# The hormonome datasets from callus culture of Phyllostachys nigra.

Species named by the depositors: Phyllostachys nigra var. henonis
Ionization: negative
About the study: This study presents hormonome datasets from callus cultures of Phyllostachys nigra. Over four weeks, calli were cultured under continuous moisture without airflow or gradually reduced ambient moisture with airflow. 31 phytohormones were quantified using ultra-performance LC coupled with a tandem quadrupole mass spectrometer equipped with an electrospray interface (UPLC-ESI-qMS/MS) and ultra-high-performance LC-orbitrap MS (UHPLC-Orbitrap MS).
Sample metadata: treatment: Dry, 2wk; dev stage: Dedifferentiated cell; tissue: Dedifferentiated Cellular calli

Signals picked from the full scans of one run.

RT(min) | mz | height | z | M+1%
16.62 | 214.080 | 1.2e3 | - | -
16.64 | 208.940 | 3.4e3 | - | -
16.65 | 213.952 | 8.8e2 | - | -
16.66 | 208.985 | 1.6e3 | - | -
16.67 | 214.153 | 2.4e3 | - | -
16.67 | 214.063 | 1.1e3 | - | -
16.67 | 209.046 | 6.4e3 | - | -
16.67 | 209.057 | 2.0e3 | - | -
16.79 | 209.014 | 1.1e3 | - | -
16.82 | 214.059 | 1.5e3 | - | -
16.84 | 209.155 | 1.8e3 | - | -
16.84 | 214.153 | 1.4e3 | - | -
16.84 | 214.080 | 1.4e3 | - | -
16.91 | 214.003 | 1.6e3 | - | -
16.93 | 208.985 | 1.5e3 | - | -
16.94 | 209.155 | 9.2e2 | - | -
16.95 | 214.063 | 1.2e3 | - | -
16.95 | 209.020 | 1.1e3 | - | -
16.96 | 209.014 | 1.0e3 | - | -
16.98 | 214.036 | 1.1e3 | - | -
16.98 | 214.153 | 2.3e3 | - | -
16.98 | 214.072 | 1.6e3 | - | -
17.02 | 331.205 | 1.8e3 | - | -
17.04 | 330.992 | 1.1e3 | - | -
17.04 | 333.099 | 1.7e3 | - | -
17.07 | 331.071 | 1.4e3 | - | -
17.08 | 333.183 | 4.0e3 | - | -
17.11 | 333.111 | 1.9e3 | - | -
17.12 | 333.208 | 2.5e3 | - | -
17.14 | 331.140 | 9.5e3 | - | -
17.14 | 331.104 | 5.5e3 | - | -
17.17 | 333.099 | 1.7e3 | - | -
17.17 | 331.131 | 2.0e3 | - | -
17.17 | 330.984 | 1.7e3 | - | -
17.19 | 333.219 | 1.6e3 | - | -
17.24 | 331.121 | 9.1e3 | - | -
17.25 | 333.156 | 7.3e3 | - | -
17.25 | 333.255 | 1.3e3 | - | -
17.26 | 331.249 | 5.7e4 | - | -
17.31 | 333.135 | 1.0e4 | - | -
17.32 | 333.229 | 2.3e3 | - | -
17.35 | 331.131 | 2.6e3 | - | -
17.36 | 333.219 | 1.5e3 | - | -
17.44 | 333.120 | 4.4e3 | - | -
17.44 | 333.219 | 1.7e3 | - | -
17.44 | 331.213 | 6.1e4 | - | -
17.44 | 331.000 | 1.2e4 | - | -
17.47 | 333.031 | 6.6e3 | - | -
17.50 | 331.240 | 3.5e6 | - | -
17.50 | 333.245 | 2.8e4 | - | -
17.54 | 333.182 | 1.5e3 | - | -
17.54 | 331.104 | 6.6e3 | - | -
17.57 | 333.192 | 1.5e4 | - | -
17.64 | 333.100 | 2.2e3 | - | -
17.64 | 331.120 | 4.5e3 | - | -
17.66 | 333.111 | 2.0e3 | - | -
17.66 | 333.208 | 1.7e3 | - | -
17.67 | 331.219 | 1.3e4 | - | -
17.67 | 331.167 | 5.1e3 | - | -
17.67 | 333.183 | 2.2e3 | - | -
17.68 | 331.256 | 1.0e4 | - | -
17.69 | 331.260 | 1.4e4 | - | -
17.69 | 331.223 | 9.1e3 | - | -
17.69 | 331.192 | 8.3e3 | - | -
17.74 | 333.208 | 1.5e3 | - | -
17.75 | 333.100 | 1.5e3 | - | -
17.76 | 333.182 | 1.9e3 | - | -
17.80 | 333.100 | 1.4e3 | - | -
17.86 | 333.219 | 1.5e3 | - | -
17.90 | 331.177 | 7.8e4 | - | -
17.95 | 331.192 | 1.8e3 | - | -
17.96 | 331.204 | 1.8e3 | - | -
17.97 | 331.132 | 1.6e3 | - | -
17.97 | 333.189 | 1.6e4 | - | -
17.97 | 333.207 | 3.6e3 | - | -
17.98 | 331.095 | 1.9e3 | - | -
18.00 | 333.168 | 2.0e6 | - | -
18.02 | 330.983 | 1.6e3 | - | -
18.06 | 333.207 | 1.9e3 | - | -
18.08 | 333.284 | 3.2e3 | - | -
18.09 | 333.229 | 2.1e3 | - | -
18.12 | 331.204 | 2.3e3 | - | -
18.13 | 331.192 | 1.9e3 | - | -
18.15 | 330.984 | 1.5e3 | - | -
18.15 | 331.167 | 1.9e3 | - | -
18.19 | 331.249 | 1.0e5 | - | -
18.20 | 333.255 | 3.0e3 | - | -
18.21 | 333.208 | 1.6e3 | - | -
18.23 | 333.219 | 1.6e3 | - | -
18.24 | 331.118 | 6.1e3 | - | -
18.24 | 333.075 | 3.4e3 | - | -
18.29 | 333.050 | 1.6e3 | - | -
18.34 | 331.204 | 2.1e3 | - | -
18.35 | 331.155 | 1.4e4 | - | -
18.37 | 333.229 | 5.0e3 | - | -
18.42 | 331.192 | 2.5e3 | - | -
18.42 | 333.156 | 6.8e3 | - | -
18.47 | 333.050 | 1.3e3 | - | -
18.48 | 331.167 | 2.1e3 | - | -
18.48 | 333.182 | 1.6e3 | - | -
18.52 | 322.166 | 2.6e3 | - | -
18.53 | 322.071 | 2.6e3 | - | -
18.56 | 322.130 | 2.4e3 | - | -
18.56 | 328.158 | 1.7e3 | - | -
18.60 | 328.157 | 1.8e3 | - | -
18.60 | 328.104 | 1.4e3 | - | -
18.65 | 328.177 | 1.3e4 | - | -
18.75 | 328.201 | 1.9e3 | - | -
18.76 | 328.248 | 1.4e3 | - | -
18.80 | 328.168 | 1.4e3 | - | -
18.85 | 328.222 | 5.5e5 | - | -
18.88 | 328.177 | 2.4e3 | - | -
18.88 | 328.157 | 1.7e3 | - | -
18.89 | 322.130 | 2.4e3 | - | -
18.91 | 322.094 | 1.5e3 | - | -
18.93 | 328.157 | 1.4e3 | - | -
18.98 | 322.188 | 1.4e3 | - | -
18.99 | 328.177 | 2.5e3 | - | -
19.01 | 328.158 | 2.1e3 | - | -
19.02 | 322.203 | 2.6e4 | - | -
19.06 | 328.149 | 3.2e3 | - | -
19.07 | 322.115 | 1.4e3 | - | -
19.09 | 328.249 | 2.9e3 | - | -
19.11 | 322.130 | 3.6e3 | - | -
19.12 | 322.094 | 2.7e3 | - | -
19.14 | 322.115 | 1.2e3 | - | -
19.15 | 328.168 | 1.1e3 | - | -
19.20 | 328.120 | 1.5e3 | - | -
19.27 | 328.201 | 2.3e3 | - | -
19.28 | 328.140 | 5.1e3 | - | -
19.32 | 322.175 | 1.2e4 | - | -
19.35 | 322.211 | 1.6e3 | - | -
19.41 | 328.168 | 1.6e3 | - | -
19.43 | 328.122 | 3.7e3 | - | -
19.46 | 322.130 | 4.9e3 | - | -
19.51 | 322.166 | 7.0e3 | - | -
19.54 | 328.223 | 4.1e6 | - | -
19.57 | 322.212 | 1.4e3 | - | -
19.59 | 322.203 | 3.0e4 | - | -
19.64 | 322.115 | 1.6e3 | - | -
19.64 | 328.122 | 5.0e3 | - | -
19.64 | 328.157 | 2.3e3 | - | -
19.67 | 328.140 | 2.7e3 | - | -
19.70 | 328.177 | 2.5e3 | - | -
19.71 | 328.243 | 3.7e3 | - | -
19.79 | 328.249 | 2.2e3 | - | -
19.89 | 322.130 | 1.7e3 | - | -
19.90 | 328.104 | 1.6e3 | - | -
19.93 | 328.120 | 1.8e3 | - | -
19.93 | 328.149 | 1.5e3 | - | -
19.94 | 322.115 | 1.6e3 | - | -
19.95 | 328.158 | 2.4e3 | - | -
19.95 | 322.211 | 3.4e3 | - | -
19.99 | 328.120 | 2.0e3 | - | -
20.01 | 328.149 | 2.8e3 | - | -
20.05 | 322.136 | 2.3e4 | - | -
20.06 | 328.122 | 2.2e3 | - | -
20.22 | 322.212 | 1.6e3 | - | -
20.26 | 328.177 | 2.4e3 | - | -
20.41 | 322.130 | 1.7e3 | - | -
20.42 | 328.156 | 2.6e3 | - | -
20.42 | 322.212 | 1.5e3 | - | -
